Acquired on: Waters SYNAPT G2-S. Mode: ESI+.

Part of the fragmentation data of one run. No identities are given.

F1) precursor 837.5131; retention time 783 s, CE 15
```text
m=156.9968 i=0.59
m=724.2066 i=0.50
m=753.7716 i=1.00
m=763.0906 i=0.51
m=783.7587 i=0.70
m=787.4459 i=0.69
m=797.9828 i=0.51
m=798.9987 i=0.59
m=822.7842 i=0.88
m=835.7787 i=0.57
```

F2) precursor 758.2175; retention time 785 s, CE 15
```text
m=147.0659 i=0.23
m=207.0321 i=0.25
m=221.0830 i=0.17
m=281.0504 i=1.00
m=282.0515 i=0.27
m=283.0476 i=0.12
m=341.0162 i=0.42
m=355.0692 i=0.20
m=429.0847 i=0.15
m=503.1044 i=0.12
```

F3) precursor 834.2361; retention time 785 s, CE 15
```text
m=221.0840 i=0.89
m=266.9974 i=0.55
m=267.9982 i=0.31
m=281.0497 i=0.64
m=282.0481 i=0.39
m=341.0146 i=0.41
m=355.0692 i=0.81
m=356.0706 i=1.00
m=357.0641 i=0.32
m=834.2413 i=0.32
```

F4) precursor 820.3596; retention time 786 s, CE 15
```text
m=120.0808 i=1.00
m=136.0798 i=0.63
m=730.2350 i=0.56
m=735.9865 i=0.75
m=763.6673 i=0.84
m=770.9517 i=0.97
m=791.7349 i=0.66
m=800.2914 i=0.59
m=805.7875 i=0.82
m=814.8544 i=0.68
```

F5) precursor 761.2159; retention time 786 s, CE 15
```text
m=207.0331 i=0.73
m=221.0845 i=0.63
m=281.0513 i=0.92
m=282.0492 i=1.00
m=283.0502 i=0.84
m=341.0139 i=0.41
m=343.0181 i=0.38
m=417.0314 i=0.42
m=431.0826 i=0.37
m=716.1334 i=0.35
```

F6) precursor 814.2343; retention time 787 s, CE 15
```text
m=120.0809 i=0.39
m=136.0744 i=0.42
m=332.9802 i=0.41
m=601.8187 i=0.38
m=658.3638 i=0.41
m=686.9532 i=0.46
m=777.3672 i=0.51
m=805.7311 i=0.52
m=806.0947 i=1.00
m=812.7219 i=0.34
```

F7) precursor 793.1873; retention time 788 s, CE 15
```text
m=109.9458 i=0.69
m=136.0742 i=0.51
m=745.2037 i=0.49
m=760.3928 i=0.44
m=764.9075 i=0.47
m=772.3907 i=0.47
m=779.7773 i=0.77
m=785.3997 i=0.49
m=790.0053 i=1.00
m=793.1799 i=0.55
```

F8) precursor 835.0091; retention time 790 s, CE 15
```text
m=221.0833 i=0.74
m=266.9995 i=0.60
m=281.0502 i=0.94
m=283.0445 i=0.32
m=326.9629 i=0.35
m=355.0696 i=1.00
m=356.0689 i=0.62
m=357.0658 i=0.80
m=358.0715 i=0.27
m=417.0370 i=0.25
```

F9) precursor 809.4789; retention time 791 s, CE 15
```text
m=120.0803 i=1.00
m=312.6763 i=0.52
m=661.9523 i=0.44
m=766.8755 i=0.40
m=768.7307 i=0.44
m=776.6965 i=0.39
m=778.4038 i=0.39
m=797.4080 i=0.40
m=805.9346 i=0.63
m=806.6640 i=0.42
```

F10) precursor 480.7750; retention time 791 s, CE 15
```text
m=129.1008 i=1.00
m=129.1051 i=0.87
m=194.1319 i=0.40
m=240.1345 i=0.31
m=253.1635 i=0.43
m=374.2470 i=0.30
m=399.2346 i=0.83
m=437.2569 i=0.57
m=463.7592 i=0.33
m=480.7774 i=0.59
```

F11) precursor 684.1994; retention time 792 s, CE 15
```text
m=147.0643 i=0.19
m=207.0315 i=0.54
m=221.0843 i=0.48
m=281.0495 i=0.38
m=341.0160 i=1.00
m=342.0160 i=0.42
m=355.0688 i=0.43
m=429.0787 i=0.19
m=429.0920 i=0.33
m=684.1953 i=0.19
```

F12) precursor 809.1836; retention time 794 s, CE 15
```text
m=110.0706 i=0.74
m=120.0797 i=0.81
m=288.0967 i=0.76
m=711.1589 i=0.62
m=754.1708 i=0.83
m=765.4052 i=0.77
m=778.1319 i=0.66
m=793.9871 i=0.91
m=796.9401 i=1.00
m=799.9059 i=0.65
```

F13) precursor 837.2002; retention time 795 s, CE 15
```text
m=208.9249 i=1.00
m=355.0708 i=0.35
m=702.6556 i=0.41
m=776.7582 i=0.35
m=788.0673 i=0.40
m=794.1688 i=0.35
m=801.0359 i=0.31
m=805.1006 i=0.55
m=824.4254 i=0.31
m=837.2084 i=0.33
```

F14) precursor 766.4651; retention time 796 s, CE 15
```text
m=637.7728 i=0.60
m=656.5430 i=0.65
m=692.0369 i=0.58
m=713.3517 i=0.97
m=736.5723 i=0.72
m=736.6947 i=0.62
m=749.1741 i=0.85
m=756.1019 i=1.00
m=756.3564 i=0.59
m=761.8475 i=0.69
```

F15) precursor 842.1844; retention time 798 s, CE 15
```text
m=715.5435 i=0.79
m=719.8284 i=0.81
m=741.0917 i=0.76
m=779.5214 i=0.71
m=811.4195 i=0.85
m=817.1370 i=0.84
m=828.4075 i=0.80
m=834.4005 i=1.00
m=838.5477 i=0.97
m=839.2067 i=0.72
```

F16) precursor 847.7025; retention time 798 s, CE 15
```text
m=136.0764 i=0.74
m=558.2441 i=0.68
m=641.3275 i=0.79
m=736.3527 i=0.83
m=764.3154 i=1.00
m=811.4413 i=0.70
m=829.5490 i=0.71
m=833.7394 i=0.76
m=842.9464 i=0.69
m=845.9532 i=0.66
```

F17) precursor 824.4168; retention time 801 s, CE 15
```text
m=110.0707 i=0.73
m=129.1030 i=0.88
m=522.7823 i=0.71
m=580.3035 i=0.79
m=725.0391 i=0.67
m=726.2410 i=0.67
m=756.6127 i=0.67
m=768.3154 i=0.81
m=796.9862 i=1.00
m=807.0626 i=0.78
```

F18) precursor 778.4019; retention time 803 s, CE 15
```text
m=120.0804 i=1.00
m=420.7059 i=0.47
m=651.3245 i=0.54
m=682.7361 i=0.59
m=727.9565 i=0.49
m=740.3671 i=0.67
m=754.7263 i=0.47
m=761.7297 i=0.95
m=765.6814 i=0.87
m=774.8766 i=0.87
```

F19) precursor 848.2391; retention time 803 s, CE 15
```text
m=439.8573 i=0.82
m=686.7551 i=0.69
m=694.5751 i=0.72
m=755.3802 i=0.81
m=793.9781 i=0.70
m=806.0789 i=0.78
m=817.3055 i=0.70
m=830.9249 i=0.89
m=838.9150 i=0.70
m=846.1790 i=1.00
```

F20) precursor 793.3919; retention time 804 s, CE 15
```text
m=129.1026 i=0.47
m=136.0768 i=0.41
m=632.0974 i=0.55
m=721.4749 i=0.41
m=732.5700 i=0.38
m=749.9904 i=0.40
m=780.1669 i=0.31
m=781.0052 i=0.33
m=783.0051 i=0.55
m=793.4033 i=1.00
```

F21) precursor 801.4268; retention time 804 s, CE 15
```text
m=129.1023 i=0.77
m=403.7018 i=0.63
m=695.9488 i=0.77
m=697.4600 i=0.63
m=702.6402 i=0.89
m=742.1021 i=0.84
m=743.8876 i=0.80
m=743.9326 i=0.75
m=778.8768 i=1.00
m=789.7375 i=0.83
```

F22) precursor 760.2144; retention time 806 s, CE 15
```text
m=104.9219 i=0.28
m=147.0665 i=0.29
m=207.0329 i=0.38
m=281.0504 i=1.00
m=282.0501 i=0.74
m=283.0491 i=0.55
m=341.0161 i=0.31
m=342.0193 i=0.23
m=355.0682 i=0.23
m=431.0824 i=0.21
```

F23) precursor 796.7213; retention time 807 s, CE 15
```text
m=621.5180 i=0.67
m=658.0918 i=0.76
m=719.0171 i=0.65
m=729.9440 i=0.70
m=731.6216 i=0.88
m=758.4547 i=0.87
m=763.5257 i=1.00
m=764.8998 i=0.63
m=784.4091 i=0.66
m=791.2499 i=0.70
```

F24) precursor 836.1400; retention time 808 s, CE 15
```text
m=221.0821 i=0.80
m=281.0520 i=0.75
m=282.0530 i=0.96
m=283.0495 i=1.00
m=694.1038 i=0.81
m=791.1611 i=0.65
m=796.3971 i=0.77
m=814.4127 i=0.68
m=827.9056 i=0.91
m=834.5217 i=0.72
```

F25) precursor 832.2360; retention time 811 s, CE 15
```text
m=147.0652 i=0.16
m=207.0293 i=0.14
m=221.0838 i=0.30
m=266.9962 i=0.24
m=281.0498 i=0.60
m=341.0162 i=0.27
m=355.0694 i=1.00
m=356.0692 i=0.22
m=357.0670 i=0.15
m=400.9868 i=0.12
```

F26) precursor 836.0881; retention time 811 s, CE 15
```text
m=110.0715 i=0.97
m=221.0824 i=0.87
m=355.0677 i=0.80
m=357.0654 i=1.00
m=358.0678 i=0.89
m=830.6755 i=0.76
m=831.3256 i=0.83
m=832.6846 i=0.84
m=833.7202 i=0.92
m=834.1494 i=0.74
```

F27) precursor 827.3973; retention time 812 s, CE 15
```text
m=110.0706 i=0.71
m=120.0815 i=0.61
m=129.1014 i=0.83
m=177.1068 i=1.00
m=640.6913 i=0.50
m=781.7795 i=0.51
m=804.9670 i=0.50
m=809.3964 i=0.62
m=812.3472 i=0.48
m=825.4016 i=0.49
```

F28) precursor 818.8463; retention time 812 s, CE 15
```text
m=129.1024 i=1.00
m=680.7449 i=0.70
m=739.3737 i=0.70
m=748.6305 i=0.72
m=766.3591 i=0.78
m=769.7429 i=0.64
m=774.6167 i=0.71
m=791.7432 i=0.62
m=792.6763 i=0.64
m=798.3969 i=0.73
```

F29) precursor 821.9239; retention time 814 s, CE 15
```text
m=136.0740 i=0.57
m=316.2520 i=0.72
m=322.0737 i=0.92
m=428.4972 i=0.53
m=745.0399 i=0.56
m=808.4885 i=0.75
m=811.3492 i=0.60
m=812.7696 i=0.53
m=819.2224 i=1.00
m=821.9203 i=0.64
```

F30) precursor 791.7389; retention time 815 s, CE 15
```text
m=120.0812 i=0.41
m=129.1010 i=1.00
m=304.1505 i=0.43
m=693.5766 i=0.42
m=752.3546 i=0.66
m=779.7396 i=0.61
m=786.1302 i=0.44
m=786.8414 i=0.44
m=789.7242 i=0.61
m=791.7443 i=0.50
```

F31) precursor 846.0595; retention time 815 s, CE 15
```text
m=129.1009 i=1.00
m=664.6799 i=0.54
m=806.2034 i=0.52
m=816.9296 i=0.53
m=818.4542 i=0.54
m=825.4008 i=0.96
m=832.7800 i=0.87
m=833.2971 i=0.55
m=841.3226 i=0.89
m=841.9695 i=0.53
```

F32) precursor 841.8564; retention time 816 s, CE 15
```text
m=129.1022 i=0.59
m=482.7061 i=0.41
m=708.1105 i=0.47
m=780.6119 i=0.41
m=810.9575 i=0.55
m=827.7572 i=0.40
m=831.5341 i=0.42
m=834.6861 i=0.48
m=835.6738 i=0.40
m=838.4635 i=1.00
```

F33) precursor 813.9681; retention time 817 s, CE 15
```text
m=110.0702 i=0.92
m=129.1026 i=0.60
m=136.0762 i=0.50
m=508.2685 i=0.54
m=654.3235 i=0.69
m=723.5466 i=0.60
m=751.8120 i=0.58
m=786.6909 i=1.00
m=803.6285 i=0.64
m=812.3878 i=0.64
```

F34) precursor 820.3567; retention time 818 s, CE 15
```text
m=129.1012 i=0.41
m=341.2274 i=0.28
m=704.9998 i=0.32
m=739.2616 i=0.31
m=760.8809 i=1.00
m=765.0891 i=0.38
m=805.1362 i=0.48
m=808.8356 i=0.34
m=809.1325 i=0.71
m=809.4995 i=0.63
```

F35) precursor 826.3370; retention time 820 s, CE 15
```text
m=129.1003 i=0.82
m=129.1051 i=0.57
m=241.1201 i=0.57
m=606.5713 i=0.57
m=649.9557 i=1.00
m=728.1022 i=0.55
m=734.0698 i=0.61
m=745.5948 i=0.79
m=755.4083 i=0.54
m=775.2411 i=0.52
```

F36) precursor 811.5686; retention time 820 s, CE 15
```text
m=110.0707 i=1.00
m=129.1013 i=0.51
m=655.7026 i=0.56
m=737.3566 i=0.58
m=749.6912 i=0.86
m=764.6348 i=0.77
m=774.7464 i=0.50
m=801.1412 i=0.50
m=804.3815 i=0.49
m=806.4119 i=0.73
```

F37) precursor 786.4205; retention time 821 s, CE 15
```text
m=110.0703 i=1.00
m=129.1026 i=0.85
m=130.0505 i=0.46
m=136.0746 i=0.45
m=184.0737 i=0.89
m=198.1245 i=0.47
m=693.1195 i=0.55
m=719.6360 i=0.56
m=721.1704 i=0.62
m=786.4122 i=0.72
```

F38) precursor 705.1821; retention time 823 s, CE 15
```text
m=110.0702 i=0.02
m=117.0418 i=0.01
m=129.1024 i=0.02
m=148.0217 i=0.01
m=150.1489 i=0.01
m=174.7912 i=0.02
m=367.0190 i=0.01
m=546.1033 i=0.01
m=645.1526 i=0.01
m=705.1833 i=1.00
```

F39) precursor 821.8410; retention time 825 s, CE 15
```text
m=110.0706 i=1.00
m=689.1993 i=0.50
m=690.7839 i=0.54
m=734.1422 i=0.52
m=741.1227 i=0.62
m=768.2419 i=0.51
m=775.4080 i=0.50
m=782.1800 i=0.48
m=791.2678 i=0.71
m=818.7990 i=0.86
```

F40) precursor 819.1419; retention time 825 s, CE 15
```text
m=129.1031 i=1.00
m=711.6469 i=0.42
m=732.7741 i=0.60
m=735.4033 i=0.47
m=741.8611 i=0.40
m=792.6138 i=0.42
m=804.1943 i=0.68
m=804.6260 i=0.68
m=809.8002 i=0.41
m=810.2543 i=0.48
```

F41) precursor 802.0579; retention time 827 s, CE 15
```text
m=110.0700 i=0.56
m=116.0328 i=0.51
m=117.9355 i=0.53
m=129.1024 i=0.80
m=384.7288 i=0.54
m=480.5145 i=0.50
m=757.6612 i=0.67
m=763.6853 i=1.00
m=780.9866 i=0.66
m=794.9167 i=0.50
```

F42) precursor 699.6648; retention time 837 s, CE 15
```text
m=101.0709 i=0.48
m=117.0652 i=0.50
m=126.0533 i=0.52
m=129.1026 i=1.00
m=163.0871 i=0.65
m=186.1204 i=0.49
m=220.1120 i=0.46
m=249.0946 i=0.47
m=649.3162 i=0.54
m=670.0401 i=0.90
```

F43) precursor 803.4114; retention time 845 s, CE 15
```text
m=110.0703 i=0.57
m=129.1030 i=1.00
m=543.8869 i=0.62
m=728.1318 i=0.45
m=782.7997 i=0.53
m=785.9219 i=0.48
m=788.8156 i=0.56
m=792.5038 i=0.54
m=797.2026 i=0.93
m=800.7760 i=0.67
```

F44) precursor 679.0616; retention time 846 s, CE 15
```text
m=129.1026 i=0.58
m=594.5215 i=0.72
m=603.2760 i=0.65
m=622.6523 i=0.76
m=635.3174 i=0.68
m=640.0107 i=0.56
m=655.7363 i=1.00
m=655.9379 i=0.93
m=656.7892 i=0.55
m=657.7360 i=0.63
```

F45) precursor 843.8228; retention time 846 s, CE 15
```text
m=110.0718 i=0.97
m=779.1467 i=0.77
m=803.0629 i=1.00
m=821.7691 i=0.71
m=831.4233 i=0.77
m=832.7634 i=0.97
m=834.2913 i=0.89
m=839.5887 i=0.72
m=842.1625 i=0.83
m=842.2510 i=0.97
```

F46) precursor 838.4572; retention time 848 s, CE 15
```text
m=110.0712 i=1.00
m=121.8898 i=0.63
m=129.1029 i=0.98
m=281.0291 i=0.73
m=769.7587 i=0.58
m=782.6461 i=1.00
m=782.8066 i=0.55
m=823.6535 i=0.52
m=832.2062 i=0.67
m=834.8538 i=0.55
```

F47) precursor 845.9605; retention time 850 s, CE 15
```text
m=110.0707 i=0.92
m=129.1011 i=0.59
m=732.8923 i=0.65
m=741.2866 i=0.65
m=801.2100 i=0.68
m=804.8809 i=0.76
m=818.7271 i=0.58
m=841.2659 i=0.83
m=842.3039 i=0.66
m=845.9555 i=1.00
```

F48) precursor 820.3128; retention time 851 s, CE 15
```text
m=110.0712 i=0.66
m=120.0801 i=1.00
m=129.1028 i=0.91
m=136.0746 i=0.82
m=740.4028 i=0.97
m=768.6511 i=0.58
m=769.5266 i=0.65
m=786.3987 i=0.62
m=801.0677 i=0.94
m=812.2386 i=0.68
```

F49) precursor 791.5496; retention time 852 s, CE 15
```text
m=107.0582 i=1.00
m=115.1298 i=0.85
m=129.1013 i=0.92
m=140.1262 i=0.53
m=158.8472 i=0.72
m=238.8695 i=0.60
m=753.3182 i=0.95
m=754.2760 i=0.78
m=776.5571 i=0.58
m=777.8944 i=0.65
```

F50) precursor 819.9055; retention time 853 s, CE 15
```text
m=110.0725 i=0.46
m=120.0802 i=0.54
m=136.0763 i=0.94
m=193.8579 i=1.00
m=706.9241 i=0.46
m=750.3375 i=0.57
m=785.8667 i=0.44
m=787.0274 i=0.64
m=811.5952 i=0.77
m=816.0928 i=0.48
```

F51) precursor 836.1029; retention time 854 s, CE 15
```text
m=110.0709 i=1.00
m=120.0817 i=0.57
m=129.1016 i=0.82
m=221.0835 i=0.56
m=355.0685 i=0.57
m=753.8112 i=0.78
m=784.2373 i=0.51
m=830.0890 i=0.64
m=832.5784 i=0.48
m=833.8784 i=0.64
```

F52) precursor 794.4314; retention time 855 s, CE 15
```text
m=120.0800 i=0.41
m=129.1018 i=1.00
m=136.0767 i=0.39
m=141.0374 i=0.39
m=748.1823 i=0.39
m=770.9701 i=0.36
m=775.6172 i=0.50
m=781.4181 i=0.59
m=782.6446 i=0.37
m=787.1790 i=0.47
```

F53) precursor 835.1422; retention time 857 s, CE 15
```text
m=129.1014 i=0.79
m=221.0862 i=0.95
m=281.0493 i=1.00
m=282.0494 i=0.57
m=355.0662 i=0.68
m=356.0689 i=0.57
m=764.1703 i=0.47
m=774.9731 i=0.47
m=794.4148 i=0.61
m=828.7595 i=0.50
```

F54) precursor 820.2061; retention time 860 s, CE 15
```text
m=110.0711 i=0.59
m=120.0816 i=0.93
m=129.1030 i=0.61
m=136.0761 i=1.00
m=185.0926 i=0.96
m=256.1306 i=0.68
m=327.1710 i=0.96
m=720.5031 i=0.59
m=812.5812 i=0.71
m=814.7587 i=0.66
```

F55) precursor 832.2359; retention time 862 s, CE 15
```text
m=147.0646 i=0.30
m=221.0840 i=0.79
m=266.9980 i=0.51
m=281.0486 i=0.80
m=282.0508 i=0.19
m=326.9662 i=0.31
m=341.0164 i=0.34
m=355.0673 i=1.00
m=356.0688 i=0.24
m=829.6761 i=0.21
```

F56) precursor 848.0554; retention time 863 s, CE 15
```text
m=120.0806 i=0.90
m=129.1019 i=1.00
m=136.0760 i=0.59
m=178.2303 i=0.73
m=763.6503 i=0.56
m=765.9099 i=0.50
m=779.2660 i=0.50
m=793.5483 i=0.56
m=833.4116 i=0.81
m=839.4595 i=0.73
```

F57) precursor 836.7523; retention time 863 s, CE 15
```text
m=110.0698 i=0.78
m=129.1021 i=0.73
m=169.1337 i=0.81
m=704.8694 i=0.87
m=736.7255 i=0.80
m=747.2413 i=1.00
m=801.9030 i=0.74
m=803.0386 i=0.97
m=807.9086 i=0.79
m=810.8951 i=0.76
```

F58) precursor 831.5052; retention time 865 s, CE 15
```text
m=147.0658 i=0.18
m=221.0827 i=0.25
m=266.9965 i=0.32
m=281.0502 i=0.48
m=341.0166 i=0.27
m=355.0689 i=1.00
m=356.0738 i=0.18
m=694.1441 i=0.19
m=772.3121 i=0.23
m=815.8752 i=0.26
```

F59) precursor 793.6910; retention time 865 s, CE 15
```text
m=129.1013 i=1.00
m=288.3044 i=0.54
m=692.9595 i=0.55
m=705.8555 i=0.62
m=731.3143 i=0.59
m=740.9540 i=0.62
m=752.3928 i=0.52
m=767.3924 i=0.86
m=767.8720 i=0.48
m=775.9776 i=0.51
```

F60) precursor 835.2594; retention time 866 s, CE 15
```text
m=110.0704 i=0.81
m=129.1007 i=0.55
m=281.0533 i=1.00
m=341.0147 i=0.49
m=343.0167 i=0.58
m=356.0727 i=0.93
m=445.1368 i=0.63
m=622.8331 i=0.51
m=707.8173 i=0.51
m=801.0677 i=0.67
```

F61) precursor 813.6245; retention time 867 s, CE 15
```text
m=110.0703 i=0.37
m=120.0810 i=1.00
m=129.1002 i=0.41
m=595.9816 i=0.42
m=656.0289 i=0.40
m=657.2875 i=0.33
m=784.2379 i=0.34
m=788.6385 i=0.34
m=792.8231 i=0.33
m=805.7468 i=0.36
```

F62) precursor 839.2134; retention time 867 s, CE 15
```text
m=129.1028 i=0.88
m=163.0365 i=0.67
m=179.0814 i=0.60
m=716.6060 i=1.00
m=776.5262 i=0.65
m=803.8001 i=0.69
m=820.8365 i=0.65
m=825.5212 i=0.98
m=831.5203 i=0.66
m=832.2681 i=0.70
```

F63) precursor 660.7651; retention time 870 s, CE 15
```text
m=100.0107 i=0.66
m=119.0205 i=0.79
m=126.8876 i=0.85
m=129.1028 i=1.00
m=129.1627 i=0.71
m=155.9199 i=0.98
m=177.0960 i=1.00
m=285.9280 i=0.72
m=322.1637 i=0.86
m=495.2669 i=0.67
```

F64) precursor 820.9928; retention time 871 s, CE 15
```text
m=110.0704 i=0.69
m=120.0799 i=1.00
m=129.0657 i=0.66
m=129.1025 i=0.87
m=785.6038 i=0.61
m=791.9006 i=0.73
m=796.4401 i=0.98
m=807.9962 i=0.78
m=810.6470 i=0.77
m=810.7379 i=0.78
```

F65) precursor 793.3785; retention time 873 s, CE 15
```text
m=103.0561 i=0.60
m=120.0791 i=0.42
m=129.1026 i=0.63
m=136.0760 i=0.70
m=155.1178 i=0.51
m=263.0847 i=0.57
m=388.8645 i=0.47
m=763.6547 i=0.55
m=781.5870 i=1.00
m=787.6443 i=0.46
```

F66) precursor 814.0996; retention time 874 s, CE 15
```text
m=120.0807 i=0.70
m=129.1027 i=1.00
m=159.0911 i=0.78
m=703.6545 i=0.72
m=720.8211 i=0.67
m=748.0416 i=0.94
m=772.0796 i=0.94
m=775.2845 i=0.96
m=775.4002 i=0.88
m=789.2913 i=0.79
```

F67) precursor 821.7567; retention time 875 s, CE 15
```text
m=120.0809 i=1.00
m=136.0734 i=0.91
m=692.6048 i=0.62
m=694.2383 i=0.60
m=704.9940 i=0.68
m=771.7651 i=0.60
m=782.7056 i=0.69
m=809.8553 i=0.76
m=818.6991 i=0.90
m=819.9243 i=1.00
```

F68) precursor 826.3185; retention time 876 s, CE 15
```text
m=110.0713 i=0.88
m=120.0811 i=0.85
m=129.1019 i=0.87
m=136.0763 i=0.69
m=691.2959 i=0.75
m=713.5309 i=0.76
m=797.0814 i=0.71
m=803.7447 i=1.00
m=805.0822 i=0.67
m=823.1766 i=0.73
```

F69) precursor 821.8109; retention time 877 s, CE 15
```text
m=106.0443 i=0.62
m=110.0713 i=0.87
m=129.1034 i=0.57
m=191.1169 i=0.56
m=297.8223 i=0.57
m=329.8348 i=0.77
m=598.4413 i=0.57
m=785.6514 i=1.00
m=800.4780 i=0.63
m=807.9770 i=0.90
```

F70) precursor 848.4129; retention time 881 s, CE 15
```text
m=110.0714 i=0.62
m=136.0755 i=0.96
m=656.3688 i=0.68
m=763.4152 i=0.75
m=784.4823 i=0.64
m=793.6752 i=0.60
m=796.4896 i=1.00
m=802.0628 i=0.42
m=809.3445 i=0.55
m=840.4670 i=0.42
```

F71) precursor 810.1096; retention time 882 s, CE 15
```text
m=110.0701 i=0.41
m=129.1019 i=0.49
m=131.1163 i=0.41
m=166.0267 i=0.42
m=186.0099 i=0.38
m=452.2290 i=0.60
m=475.2006 i=0.47
m=752.8885 i=1.00
m=798.9467 i=0.37
m=807.2831 i=0.39
```

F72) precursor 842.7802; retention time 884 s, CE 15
```text
m=110.0717 i=0.82
m=120.0806 i=0.73
m=129.1016 i=1.00
m=136.0772 i=0.60
m=727.5186 i=0.59
m=805.4341 i=0.62
m=805.5887 i=0.69
m=826.0577 i=0.59
m=834.4583 i=0.93
m=837.2350 i=0.92
```

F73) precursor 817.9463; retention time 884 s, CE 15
```text
m=120.0805 i=0.40
m=129.1033 i=1.00
m=136.0774 i=0.73
m=776.4048 i=0.33
m=803.2394 i=0.42
m=803.8713 i=0.32
m=804.2122 i=0.34
m=807.2205 i=0.36
m=810.8251 i=0.37
m=811.8148 i=0.41
```

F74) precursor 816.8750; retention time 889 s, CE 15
```text
m=120.0819 i=0.67
m=129.1025 i=1.00
m=136.0769 i=0.42
m=617.0345 i=0.34
m=725.2628 i=0.40
m=727.1402 i=0.38
m=787.2760 i=0.36
m=787.3961 i=0.36
m=808.5104 i=0.40
m=810.4315 i=0.69
```

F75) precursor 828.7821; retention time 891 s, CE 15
```text
m=120.0812 i=0.85
m=129.1015 i=1.00
m=136.0748 i=0.52
m=141.8155 i=0.45
m=165.1398 i=0.46
m=644.3344 i=0.41
m=764.9384 i=0.62
m=772.8028 i=0.56
m=773.2468 i=0.45
m=825.7596 i=0.69
```

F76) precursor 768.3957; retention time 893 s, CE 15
```text
m=129.1010 i=0.95
m=367.0672 i=0.70
m=667.8595 i=0.63
m=708.4823 i=0.98
m=710.3723 i=0.71
m=712.9319 i=0.94
m=714.5234 i=1.00
m=726.6016 i=0.62
m=766.1720 i=0.79
m=766.8793 i=0.90
```

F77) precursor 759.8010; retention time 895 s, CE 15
```text
m=129.1008 i=0.41
m=147.0659 i=0.29
m=221.0844 i=0.26
m=281.0491 i=1.00
m=282.0506 i=0.43
m=283.0478 i=0.24
m=341.0161 i=0.51
m=343.0140 i=0.23
m=355.0676 i=0.24
m=573.9770 i=0.22
```

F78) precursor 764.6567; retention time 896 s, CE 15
```text
m=120.0795 i=0.33
m=129.1013 i=1.00
m=629.1466 i=0.38
m=670.1532 i=0.59
m=716.6147 i=0.33
m=742.8193 i=0.33
m=758.0905 i=0.38
m=761.7432 i=0.65
m=762.6439 i=0.41
m=763.1136 i=0.39
```

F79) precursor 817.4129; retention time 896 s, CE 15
```text
m=129.1021 i=1.00
m=136.0750 i=0.73
m=623.8897 i=0.53
m=644.3514 i=0.62
m=708.6575 i=0.50
m=771.3923 i=0.58
m=786.4206 i=0.65
m=808.4164 i=0.52
m=812.9562 i=0.61
m=814.6929 i=0.54
```

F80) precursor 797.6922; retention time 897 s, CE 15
```text
m=110.0706 i=1.00
m=120.0812 i=0.64
m=129.1003 i=0.71
m=593.0214 i=0.70
m=658.2688 i=0.85
m=748.2737 i=0.68
m=761.6757 i=0.74
m=779.5966 i=0.76
m=790.8867 i=0.96
m=790.9521 i=0.63
```

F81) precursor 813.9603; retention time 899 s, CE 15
```text
m=110.0709 i=0.51
m=120.0801 i=0.88
m=129.1018 i=1.00
m=134.0524 i=0.75
m=136.0743 i=0.56
m=202.1824 i=0.53
m=220.2645 i=0.77
m=341.0989 i=0.59
m=770.1731 i=0.52
m=784.7978 i=0.62
```

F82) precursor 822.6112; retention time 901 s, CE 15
```text
m=129.1025 i=1.00
m=552.5775 i=0.44
m=602.3198 i=0.51
m=656.5287 i=0.46
m=735.1337 i=0.55
m=768.2716 i=0.49
m=783.4197 i=0.43
m=786.8320 i=0.47
m=787.0286 i=0.57
m=788.4423 i=0.45
```

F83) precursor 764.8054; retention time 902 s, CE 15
```text
m=110.0707 i=0.63
m=120.0807 i=0.59
m=129.1036 i=1.00
m=130.0655 i=0.48
m=136.0760 i=0.46
m=464.5445 i=0.69
m=478.2260 i=0.53
m=681.5397 i=0.47
m=691.5058 i=0.60
m=750.6865 i=0.91
```

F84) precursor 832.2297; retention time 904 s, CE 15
```text
m=147.0643 i=0.19
m=207.0326 i=0.18
m=221.0841 i=0.48
m=266.9986 i=0.25
m=281.0496 i=0.76
m=282.0482 i=0.17
m=341.0168 i=0.29
m=355.0684 i=1.00
m=356.0698 i=0.32
m=357.0665 i=0.15
```

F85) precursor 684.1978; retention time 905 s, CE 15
```text
m=147.0661 i=0.22
m=207.0316 i=0.43
m=221.0844 i=0.42
m=266.9988 i=0.29
m=281.0493 i=0.24
m=341.0171 i=1.00
m=342.0161 i=0.44
m=355.0677 i=0.49
m=429.0868 i=0.39
m=430.0897 i=0.21
```

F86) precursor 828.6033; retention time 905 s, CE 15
```text
m=129.1034 i=0.94
m=136.0759 i=0.40
m=221.0842 i=0.96
m=266.9967 i=0.53
m=281.0440 i=0.44
m=281.0529 i=1.00
m=355.0676 i=0.92
m=415.0308 i=0.33
m=678.6086 i=0.50
m=779.5385 i=0.58
```

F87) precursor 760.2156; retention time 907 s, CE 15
```text
m=147.0654 i=0.32
m=207.0332 i=0.19
m=221.0831 i=0.31
m=281.0503 i=1.00
m=282.0499 i=0.60
m=283.0458 i=0.34
m=341.0149 i=0.25
m=342.0170 i=0.17
m=343.0146 i=0.20
m=355.0681 i=0.20
```

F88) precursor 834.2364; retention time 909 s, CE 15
```text
m=147.0642 i=0.24
m=221.0840 i=0.63
m=222.0856 i=0.27
m=266.9972 i=0.36
m=281.0500 i=0.97
m=282.0517 i=0.52
m=355.0686 i=1.00
m=356.0695 i=0.76
m=357.0679 i=0.58
m=834.2391 i=0.30
```

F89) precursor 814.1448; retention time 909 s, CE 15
```text
m=120.0803 i=0.67
m=129.1014 i=0.64
m=659.8990 i=0.73
m=683.0079 i=0.55
m=686.9766 i=0.77
m=741.5950 i=0.47
m=758.4658 i=0.56
m=765.5393 i=1.00
m=805.6373 i=0.46
m=812.4373 i=0.98
```

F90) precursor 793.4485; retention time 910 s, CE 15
```text
m=129.1012 i=0.76
m=159.0954 i=0.66
m=514.4044 i=0.86
m=575.8164 i=0.64
m=624.3328 i=0.84
m=638.0991 i=0.67
m=711.5985 i=1.00
m=755.7450 i=0.68
m=788.0552 i=0.81
m=791.8286 i=0.84
```

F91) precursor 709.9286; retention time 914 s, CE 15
```text
m=129.1025 i=0.54
m=226.1188 i=0.87
m=240.1294 i=0.72
m=367.1053 i=1.00
m=368.1116 i=0.53
m=585.7923 i=0.50
m=654.7256 i=0.61
m=655.7309 i=0.61
m=656.0303 i=0.89
m=661.7394 i=0.51
```

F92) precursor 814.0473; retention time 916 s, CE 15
```text
m=129.1030 i=0.55
m=230.7399 i=1.00
m=483.5851 i=0.75
m=686.5760 i=0.78
m=709.5847 i=0.76
m=722.1528 i=0.64
m=764.7988 i=0.64
m=786.5983 i=0.84
m=788.0806 i=0.58
m=800.7733 i=0.62
```

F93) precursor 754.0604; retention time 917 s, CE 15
```text
m=246.8390 i=0.41
m=281.0484 i=0.81
m=445.4637 i=0.58
m=475.2292 i=1.00
m=492.0412 i=0.57
m=679.5724 i=0.62
m=721.8038 i=0.51
m=747.6285 i=0.52
m=750.0503 i=0.45
m=751.0684 i=0.85
```

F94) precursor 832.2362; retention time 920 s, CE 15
```text
m=147.0655 i=0.15
m=207.0319 i=0.16
m=221.0844 i=0.43
m=266.9983 i=0.31
m=281.0504 i=0.74
m=282.0501 i=0.16
m=341.0171 i=0.27
m=355.0690 i=1.00
m=356.0692 i=0.33
m=357.0666 i=0.17
```

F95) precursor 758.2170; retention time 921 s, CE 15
```text
m=147.0662 i=0.25
m=207.0322 i=0.18
m=221.0839 i=0.37
m=281.0501 i=1.00
m=282.0508 i=0.29
m=326.9642 i=0.14
m=341.0166 i=0.49
m=355.0690 i=0.19
m=415.0334 i=0.16
m=429.0869 i=0.17
```

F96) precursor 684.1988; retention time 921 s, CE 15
```text
m=147.0660 i=0.25
m=207.0323 i=0.39
m=221.0845 i=0.44
m=266.9987 i=0.29
m=281.0514 i=0.29
m=341.0169 i=1.00
m=342.0152 i=0.26
m=343.0172 i=0.14
m=355.0672 i=0.23
m=429.0857 i=0.40
```

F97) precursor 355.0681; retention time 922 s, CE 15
```text
m=222.9398 i=0.10
m=250.9618 i=0.14
m=250.9679 i=0.52
m=266.9980 i=1.00
m=267.9984 i=0.17
m=268.9763 i=0.09
m=268.9959 i=0.14
m=324.9877 i=0.19
m=325.9871 i=0.08
m=341.0171 i=0.23
```

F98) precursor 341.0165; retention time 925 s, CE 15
```text
m=109.1011 i=0.12
m=240.2269 i=0.31
m=240.2333 i=1.00
m=240.2406 i=0.16
m=241.2338 i=0.19
m=294.9403 i=0.12
m=324.9879 i=0.27
m=326.9671 i=0.28
m=326.9775 i=0.12
m=327.9649 i=0.19
```

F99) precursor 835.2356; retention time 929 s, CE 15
```text
m=147.0658 i=0.46
m=221.0837 i=0.74
m=266.9976 i=0.55
m=281.0507 i=1.00
m=282.0509 i=0.62
m=341.0184 i=0.43
m=355.0668 i=0.92
m=356.0696 i=0.86
m=357.0668 i=0.93
m=358.0670 i=0.37
```

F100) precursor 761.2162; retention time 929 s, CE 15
```text
m=147.0651 i=0.33
m=221.0852 i=0.33
m=229.0352 i=0.21
m=281.0506 i=1.00
m=282.0495 i=0.45
m=283.0475 i=0.69
m=341.0160 i=0.32
m=342.0180 i=0.36
m=356.0705 i=0.21
m=761.2177 i=0.27
```
